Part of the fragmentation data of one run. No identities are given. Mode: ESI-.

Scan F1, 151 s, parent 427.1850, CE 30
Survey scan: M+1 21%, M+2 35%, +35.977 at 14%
59.0140 34 / 71.0119 13 / 141.0598 18 / 221.0608 100

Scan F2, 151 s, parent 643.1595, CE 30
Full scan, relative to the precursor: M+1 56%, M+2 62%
503.1759 3 / 505.1903 2 / 531.1674 100 / 535.1976 2 / 549.1658 1 / 563.2005 9 / 575.1594 2 / 607.1833 66 / 643.1630 87

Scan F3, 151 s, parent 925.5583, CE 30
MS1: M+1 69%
875.6696 2 / 889.5976 5 / 922.6171 1 / 925.5638 100

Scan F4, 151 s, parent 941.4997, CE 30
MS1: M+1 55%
397.1303 1 / 649.3353 1 / 891.6650 1 / 905.5380 3 / 925.5926 1 / 941.5078 100

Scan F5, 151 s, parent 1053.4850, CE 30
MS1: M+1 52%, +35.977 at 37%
92.9274 2 / 94.9247 4 / 673.3281 2 / 931.5626 2 / 964.4327 2 / 967.5264 100 / 1015.5076 3 / 1017.5024 5 / 1053.4709 2

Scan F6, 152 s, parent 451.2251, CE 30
44.0156 3 / 59.0143 100

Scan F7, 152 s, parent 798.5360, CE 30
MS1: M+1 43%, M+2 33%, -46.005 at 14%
144.8668 1 / 303.2321 2 / 683.5089 12 / 748.4036 3 / 771.5270 100 / 798.5388 30

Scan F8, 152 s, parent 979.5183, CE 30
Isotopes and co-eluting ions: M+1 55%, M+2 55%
655.3480 1 / 932.5475 1 / 943.5519 1 / 947.5372 3 / 947.5646 2 / 976.4215 2 / 979.5207 100

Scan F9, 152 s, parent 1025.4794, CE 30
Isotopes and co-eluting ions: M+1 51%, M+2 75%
61.9887 7 / 92.9282 55 / 94.9243 14 / 733.2784 32 / 971.4990 22 / 971.5143 37 / 979.5061 100 / 979.5343 78 / 989.4577 15 / 989.4924 60 / 1025.4803 38

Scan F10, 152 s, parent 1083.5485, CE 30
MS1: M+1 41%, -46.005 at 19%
124.9898 100 / 146.8616 5 / 150.8855 8 / 1083.5496 29

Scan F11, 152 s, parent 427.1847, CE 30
139.0479 79 / 163.0458 64 / 175.0113 89 / 177.0649 45 / 221.0552 100

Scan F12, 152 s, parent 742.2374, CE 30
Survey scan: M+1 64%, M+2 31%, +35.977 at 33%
134.0481 100 / 503.1726 7 / 531.1685 36 / 563.1685 7 / 575.1553 1 / 607.1847 64 / 692.4307 2 / 692.4574 3 / 742.2281 3

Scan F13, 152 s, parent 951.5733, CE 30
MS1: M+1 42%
857.6500 1 / 948.5381 1 / 951.5820 100

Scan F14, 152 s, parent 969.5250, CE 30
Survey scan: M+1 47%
969.5297 100

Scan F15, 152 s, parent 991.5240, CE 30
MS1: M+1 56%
275.2008 2 / 379.1254 1 / 397.1326 2 / 655.3343 4 / 673.3452 2 / 699.3636 2 / 931.5493 5 / 991.5261 100

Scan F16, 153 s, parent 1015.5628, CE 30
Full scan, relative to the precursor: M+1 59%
235.0843 2 / 273.1873 6 / 301.2197 9 / 305.0891 2 / 397.1363 19 / 415.1421 4 / 653.3235 7 / 655.3225 2 / 671.3468 1 / 681.3550 12 / 699.3666 100 / 699.4262 1 / 931.5577 4 / 955.5478 29 / 991.5251 49 / 991.6729 2 / 1015.5557 1

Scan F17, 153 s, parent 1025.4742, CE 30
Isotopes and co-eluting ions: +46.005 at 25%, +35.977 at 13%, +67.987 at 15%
92.9271 78 / 94.9242 15 / 275.2057 8 / 301.2195 20 / 379.1216 19 / 397.1393 45 / 655.3455 45 / 655.3821 20 / 681.3447 100 / 699.3179 16 / 699.3577 16 / 699.3818 21 / 957.5186 6 / 957.5568 61 / 957.5842 33 / 957.6066 9 / 989.4774 74 / 989.5208 31

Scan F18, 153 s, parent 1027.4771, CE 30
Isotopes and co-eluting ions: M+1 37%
92.9270 40 / 94.9258 57 / 94.9891 8 / 277.2155 18 / 397.1347 11 / 989.4711 67 / 989.5660 17 / 991.4862 100 / 991.5248 8

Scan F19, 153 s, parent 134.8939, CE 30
41.0158 2 / 65.0157 8 / 66.0128 10 / 66.0207 5 / 92.0241 12 / 92.0350 3 / 93.0275 27 / 99.9260 29 / 107.0362 23 / 108.0390 100

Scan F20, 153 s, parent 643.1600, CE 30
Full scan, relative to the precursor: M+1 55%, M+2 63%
503.1695 3 / 505.1809 1 / 531.1681 100 / 535.2034 1 / 549.1752 1 / 563.1978 9 / 575.1634 2 / 607.1862 56 / 643.1631 80

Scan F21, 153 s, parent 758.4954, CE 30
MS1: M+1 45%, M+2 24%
311.1952 3 / 531.1645 6 / 607.1546 1 / 607.2153 1 / 643.1575 6 / 708.4972 1 / 758.4968 100

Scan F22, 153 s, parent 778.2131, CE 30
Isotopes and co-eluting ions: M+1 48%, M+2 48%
134.0453 2 / 531.1597 4 / 531.1758 2 / 607.1760 13 / 643.1612 100 / 728.5573 4 / 740.2512 4 / 742.2487 6 / 758.4893 1

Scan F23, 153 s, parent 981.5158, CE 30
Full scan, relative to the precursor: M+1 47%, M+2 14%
426.0874 1 / 674.3602 1 / 943.5421 1 / 979.5180 1 / 979.5641 1 / 981.5272 100

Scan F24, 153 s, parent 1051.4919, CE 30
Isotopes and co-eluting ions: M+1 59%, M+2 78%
92.9267 100 / 94.9280 8 / 673.3165 3 / 673.3566 17 / 929.5207 16 / 991.4839 8 / 991.5115 12 / 1015.5123 53 / 1015.5409 33 / 1015.5677 4

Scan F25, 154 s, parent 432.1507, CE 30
124.0423 21 / 182.0518 100 / 182.0610 12 / 307.0992 65 / 394.2091 37

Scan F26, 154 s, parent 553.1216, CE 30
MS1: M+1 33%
111.0090 6 / 123.0059 3 / 141.0200 10 / 141.0456 4 / 141.0512 10 / 155.0637 8 / 225.0116 4 / 242.0588 14 / 256.0782 9 / 286.0496 98 / 299.0485 2 / 300.0631 100 / 428.0547 6 / 428.0772 54 / 442.0741 6 / 442.0958 54 / 551.5399 4

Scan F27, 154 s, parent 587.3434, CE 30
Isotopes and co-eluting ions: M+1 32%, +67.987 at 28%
78.9572 1 / 421.2643 5 / 421.2800 6 / 421.3009 2 / 537.3817 5 / 542.3273 69 / 542.4243 1 / 553.2731 4 / 560.3347 100 / 560.3810 2 / 570.2637 2 / 587.3455 13

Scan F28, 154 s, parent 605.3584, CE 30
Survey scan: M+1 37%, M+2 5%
464.3929 2 / 490.3303 82 / 518.3233 1 / 540.2775 2 / 542.3195 4 / 578.3450 100

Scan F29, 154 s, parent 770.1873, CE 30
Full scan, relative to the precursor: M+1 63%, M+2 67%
622.1659 1 / 658.1517 20 / 734.2136 100 / 770.1868 2

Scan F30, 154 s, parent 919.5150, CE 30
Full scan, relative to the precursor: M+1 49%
311.0502 1 / 397.1331 1 / 734.1993 3 / 919.5275 100

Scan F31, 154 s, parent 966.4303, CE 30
674.3509 100 / 930.5359 75

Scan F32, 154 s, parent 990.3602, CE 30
161.0414 1 / 273.1900 3 / 275.1968 5 / 302.2250 4 / 305.0836 1 / 306.0918 1 / 379.1219 10 / 380.1111 2 / 396.8828 2 / 397.1328 24 / 398.1386 17 / 415.1509 5 / 416.1437 2 / 563.2897 2 / 646.3029 7 / 653.3064 4 / 653.3268 4 / 654.3201 8 / 655.3225 7 / 655.3542 4 / 656.3247 8 / 671.3430 3 / 672.3279 3 / 673.3135 2 / 673.3467 27 / 674.3105 2 / 674.3417 59 / 674.4364 2 / 696.3093 2 / 699.3777 3 / 930.5323 32 / 930.5805 3 / 966.5164 100 / 966.5463 8 / 966.5719 2

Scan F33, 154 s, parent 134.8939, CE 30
65.0168 7 / 66.0177 10 / 67.0172 1 / 68.0250 8 / 69.0232 3 / 92.0250 15 / 93.0280 17 / 99.9260 45 / 107.0379 20 / 108.0379 100 / 133.0307 2 / 134.8932 21

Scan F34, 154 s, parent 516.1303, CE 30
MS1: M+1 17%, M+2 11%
70.0309 2 / 120.0123 2 / 141.0190 3 / 148.0070 66 / 187.0609 8 / 193.9751 2 / 198.0421 9 / 230.0674 6 / 250.9682 1 / 464.2946 2 / 466.3294 100

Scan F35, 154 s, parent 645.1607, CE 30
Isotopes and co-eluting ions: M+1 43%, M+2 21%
503.1741 2 / 505.1780 2 / 531.1699 58 / 532.1718 1 / 533.1731 56 / 535.2045 2 / 537.2003 2 / 549.1769 1 / 551.1902 1 / 563.1918 6 / 565.1989 6 / 575.1501 1 / 577.1620 1 / 607.1859 34 / 609.1893 40 / 618.4105 1 / 645.1635 100

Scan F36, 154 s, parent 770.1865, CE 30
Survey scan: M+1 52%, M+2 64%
533.1731 1 / 607.1851 1 / 609.1759 1 / 622.1639 3 / 645.1642 2 / 658.1493 19 / 734.2126 100 / 770.1802 2

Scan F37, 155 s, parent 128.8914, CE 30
128.8966 100

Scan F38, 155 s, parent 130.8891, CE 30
130.8910 100

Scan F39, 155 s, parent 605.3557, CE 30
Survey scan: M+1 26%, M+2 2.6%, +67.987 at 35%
286.9762 1 / 293.2371 3 / 464.3264 2 / 490.3303 100 / 490.4112 1 / 518.3303 4 / 519.3334 2 / 521.2868 2 / 560.3378 3 / 569.2387 1 / 578.3450 98 / 578.4376 4

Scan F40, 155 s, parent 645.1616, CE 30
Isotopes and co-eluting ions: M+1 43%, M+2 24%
503.1750 2 / 505.1735 1 / 505.1962 1 / 531.1710 51 / 532.1624 2 / 533.1762 55 / 535.1922 1 / 537.2064 2 / 549.1774 1 / 551.1872 1 / 563.1943 5 / 565.1972 5 / 575.1529 1 / 577.1605 1 / 607.1853 31 / 609.1918 38 / 645.1649 100

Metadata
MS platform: ABI Sciex 6600 TripleTOF
Preparation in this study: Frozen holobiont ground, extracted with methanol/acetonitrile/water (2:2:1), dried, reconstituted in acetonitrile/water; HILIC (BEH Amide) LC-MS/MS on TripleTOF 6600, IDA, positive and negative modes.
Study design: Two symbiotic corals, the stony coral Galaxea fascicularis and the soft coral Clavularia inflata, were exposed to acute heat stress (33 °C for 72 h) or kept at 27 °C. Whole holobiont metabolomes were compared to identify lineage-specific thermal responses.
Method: HILIC, negative mode
Run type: pooled QC
Sample: sample source: holobiont; material: Holobiont
Study: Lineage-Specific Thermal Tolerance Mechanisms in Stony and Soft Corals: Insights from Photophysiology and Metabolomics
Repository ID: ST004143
